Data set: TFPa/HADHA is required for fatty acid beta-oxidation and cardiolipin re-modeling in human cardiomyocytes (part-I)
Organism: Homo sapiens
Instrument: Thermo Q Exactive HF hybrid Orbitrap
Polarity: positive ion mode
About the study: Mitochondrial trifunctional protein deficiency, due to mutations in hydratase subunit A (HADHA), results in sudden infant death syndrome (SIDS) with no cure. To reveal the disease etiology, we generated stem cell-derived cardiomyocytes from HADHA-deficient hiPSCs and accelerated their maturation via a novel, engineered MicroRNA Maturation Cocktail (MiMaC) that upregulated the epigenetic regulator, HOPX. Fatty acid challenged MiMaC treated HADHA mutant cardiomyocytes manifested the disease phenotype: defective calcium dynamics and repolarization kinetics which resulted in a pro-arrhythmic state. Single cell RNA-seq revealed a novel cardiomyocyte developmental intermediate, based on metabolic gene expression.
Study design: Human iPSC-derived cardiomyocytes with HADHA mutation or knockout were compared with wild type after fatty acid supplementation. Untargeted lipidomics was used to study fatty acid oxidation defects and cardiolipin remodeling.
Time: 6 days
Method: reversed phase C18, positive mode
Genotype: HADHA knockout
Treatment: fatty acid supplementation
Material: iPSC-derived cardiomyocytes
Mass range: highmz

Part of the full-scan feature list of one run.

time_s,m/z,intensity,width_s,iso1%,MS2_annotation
333,1514.1429,1.7e6,4,38,
333,1478.1165,1.6e6,7,-,
333,1480.1226,6.7e5,7,-,
334,1504.1351,1.3e7,3,90,
334,1526.1157,2.7e6,3,92,
334,1444.0739,1.3e6,4,93,
335,1436.0658,4.2e6,3,88,
335,1530.1462,3.3e6,6,77,
335,1508.0816,3.1e6,5,81,
335,1305.8011,1.8e6,3,82,
335,1283.8202,1.5e6,3,73,
335,1524.1364,1.4e6,3,101,
335,1458.0540,1.2e6,3,68,
335,1456.0735,1.0e6,2,87,
335,1470.0860,1.0e6,3,85,
335,1331.8174,9.4e5,3,79,
335,1309.8358,7.1e5,4,85,
335,1606.2165,5.9e5,3,116,
335,1561.1952,4.6e5,3,-,
335,1500.1039,4.4e5,5,-,
335,1554.1470,1.0e7,4,94,
336,1487.0952,9.1e6,3,-,
337,1506.0823,2.0e6,3,107,
337,1536.1005,8.6e7,3,95,
337,1558.0837,6.8e6,4,102,
337,1488.1012,6.0e6,5,-,
337,1520.1031,3.4e6,4,96,
337,1529.1363,2.8e6,5,-,
337,1580.1650,2.8e6,4,100,
337,1494.0875,2.7e6,4,98,
337,1585.1150,1.6e6,5,67,
337,1532.0904,8.2e5,3,114,
337,1536.3243,8.1e5,3,93,
337,1542.1411,7.0e5,4,40,
337,1436.1395,6.7e5,2,78,
337,1503.1156,4.5e5,5,-,
337,1482.0878,4.4e5,4,112,
338,1512.1020,3.3e7,4,93,
338,1562.1143,1.1e7,4,97,
338,1566.1624,7.4e5,3,-,
338,1918.8641,6.0e5,5,138,
338,1930.3606,5.3e5,4,177,
338,1908.8747,4.8e5,4,57,
339,1907.3680,5.3e5,5,93,
339,1534.0882,3.0e6,4,90,
339,1584.1089,1.6e6,5,-,
339,1588.1373,7.4e5,4,94,
339,1610.1307,6.5e5,5,81,
339,1335.8507,6.3e5,3,75,
339,1907.8704,5.4e5,4,-,
340,1357.8336,1.0e6,4,70,
340,1506.1870,6.2e5,2,66,
340,1511.1131,8.7e5,3,-,
341,1464.1698,3.4e6,4,88,
341,1440.1741,2.2e6,4,85,
341,1285.8123,1.2e6,4,77,
342,1263.8306,3.4e6,5,73,C65H119N2O21+
342,1556.1834,2.3e6,4,99,
342,1514.1728,1.0e6,3,104,
342,1472.1447,3.9e6,4,95,
342,1532.2010,3.5e6,4,100,
342,1466.1867,1.8e6,6,-,
342,1624.2264,1.8e6,5,104,
342,1237.8148,1.3e6,4,65,C63H117N2O21+
342,1489.1097,1.1e6,3,-,
342,1606.2160,9.7e5,3,100,
342,1518.0869,7.4e5,5,97,
342,1543.1059,5.3e5,7,-,
343,1546.1555,1.2e6,4,94,
343,1446.1277,6.0e5,4,88,
344,1504.1100,1.0e7,4,95,
344,1564.1684,6.9e6,4,97,
344,1496.1082,5.9e6,4,98,
344,1538.1548,2.2e6,4,94,
344,1467.1930,1.7e6,5,53,
344,1470.0915,1.6e6,4,92,
344,1490.1700,1.4e6,4,97,
344,1528.0996,1.2e6,4,81,
344,1582.2128,8.9e5,5,109,
344,1541.2124,7.4e5,3,-,
344,1452.0783,6.3e5,3,91,
344,1542.1030,5.4e5,8,-,
344,1499.1630,5.2e6,4,49,
344,1478.0948,4.6e6,3,99,
344,1558.2160,3.9e6,5,95,
344,1522.1416,1.9e6,4,90,
344,1586.1347,1.1e6,5,96,
344,1516.2073,1.0e6,6,90,
344,1526.0866,6.5e5,6,103,
345,1594.1414,2.5e6,4,99,
345,1568.1211,8.8e5,4,94,
345,1514.1504,7.2e5,2,-,
346,1492.2065,3.0e6,4,93,
346,1524.1714,1.3e6,5,82,
346,1530.1216,1.3e6,5,104,
346,1590.1903,9.5e5,5,87,
346,1584.2297,7.5e5,6,102,
346,1620.1578,5.8e5,4,93,
346,1616.1149,5.5e5,4,91,
346,1684.1749,4.7e5,3,105,
346,1518.2087,4.5e5,6,51,
347,1542.2130,4.3e5,8,87,
348,1429.0840,6.0e5,4,-,
350,1342.9282,1.4e6,3,92,
350,1214.9826,1.4e6,3,81,
350,1236.9644,1.3e6,3,86,
351,1378.0645,5.7e5,4,80,
352,1426.0613,1.5e6,2,90,
352,1494.0905,1.0e6,3,88,
352,1404.0796,6.7e6,3,90,
353,1472.1055,4.4e6,3,90,
353,1476.0736,1.8e6,3,102,
353,1544.1122,1.1e6,4,98,
353,1377.8585,6.6e5,5,67,
353,1582.1799,5.3e5,3,100,
354,1454.0950,2.0e7,3,94,
354,1522.1201,7.4e6,4,97,
354,1461.1740,1.6e6,3,88,
354,1594.1365,5.8e5,5,100,
354,1529.2009,4.4e5,3,-,
354,1564.1666,4.4e6,4,94,
354,1511.1903,3.8e6,4,94,
354,1430.0940,1.7e6,4,84,
354,1590.1836,1.7e6,4,99,
354,1355.8763,5.9e5,5,-,
354,1488.2025,4.9e5,5,-,
354,1492.1060,4.8e5,4,96,
355,1504.1110,2.8e7,4,94,
355,1537.2084,1.1e6,4,90,
356,1526.0882,1.8e6,4,100,
356,1356.8812,4.5e5,5,44,
356,1514.1515,1.3e7,3,95,
356,1480.1104,9.1e6,4,93,
356,1530.1239,6.9e6,3,98,
356,1548.1374,1.3e6,5,102,
356,1464.1356,1.3e6,4,98,
356,1574.2099,1.2e6,3,103,
356,1521.2265,1.1e6,3,90,
356,1502.0888,9.0e5,5,99,
356,1498.1259,7.5e5,5,89,
356,1556.1391,7.4e5,3,101,
356,1552.1033,7.0e5,3,103,
356,1487.1935,5.1e5,5,-,
357,1540.1669,5.8e6,3,100,
357,1490.1526,3.8e6,3,91,
357,1536.1317,2.2e6,3,77,
357,1567.1848,1.0e6,7,-,
357,1600.2215,5.9e5,3,98,
357,1547.2469,4.9e5,3,71,
357,1524.1992,6.0e6,3,92,
357,1560.1973,4.4e5,3,45,
358,1562.1460,1.4e6,3,88,
358,1558.1724,7.7e5,2,-,
358,1512.1297,9.8e5,3,94,
358,1585.2001,5.7e5,1,-,
358,1580.1480,4.4e5,3,-,
359,1550.2129,6.4e6,4,95,
359,1572.1957,1.2e6,4,-,
360,1600.2821,1.5e6,3,62,
360,1621.2621,6.2e5,3,89,
361,1576.2273,3.0e7,3,97,
361,1598.2076,5.5e6,3,89,
361,1517.1698,3.0e6,8,54,
361,1584.2233,1.6e6,2,98,
361,1538.1443,1.5e6,7,97,
361,1204.4038,1.0e6,3,147,
361,1598.7128,7.3e5,3,71,
361,1573.2658,5.9e5,6,118,
361,1560.1242,5.7e5,3,83,
361,1587.7163,5.3e5,4,83,
361,1544.1908,4.8e5,4,36,
362,1602.2402,3.9e6,4,94,
362,1611.2512,5.0e5,3,61,
362,1624.2276,4.9e5,3,104,
364,1558.1800,8.2e6,3,96,
364,1584.1937,3.1e6,4,96,
364,1580.1564,3.1e6,3,101,
364,1606.1745,1.4e6,5,100,
364,1498.1216,8.9e5,4,103,
364,1593.1746,5.7e5,4,70,
364,1602.1379,5.6e5,3,87,
364,1610.2177,4.6e5,3,96,
365,1540.1329,9.1e6,3,98,
365,1566.1479,3.5e6,3,96,
365,1588.1302,1.5e6,4,96,
365,1592.1700,5.3e5,3,-,
365,1614.1595,4.4e5,4,-,
366,1562.1117,3.5e6,3,100,
366,1524.1359,9.5e5,4,93,
366,1584.0912,8.6e5,2,99,
367,1490.1173,1.7e6,3,90,
367,1512.0997,9.2e5,3,95,
368,1440.1018,5.1e5,3,84,
369,1205.0406,5.3e5,2,93,
370,1359.8496,1.9e7,4,79,
370,1231.0556,1.2e6,3,84,
370,1466.1168,6.0e5,3,94,
370,1474.1215,4.7e5,4,90,
372,1333.8337,8.1e6,4,77,
372,1337.8673,5.9e6,4,74,
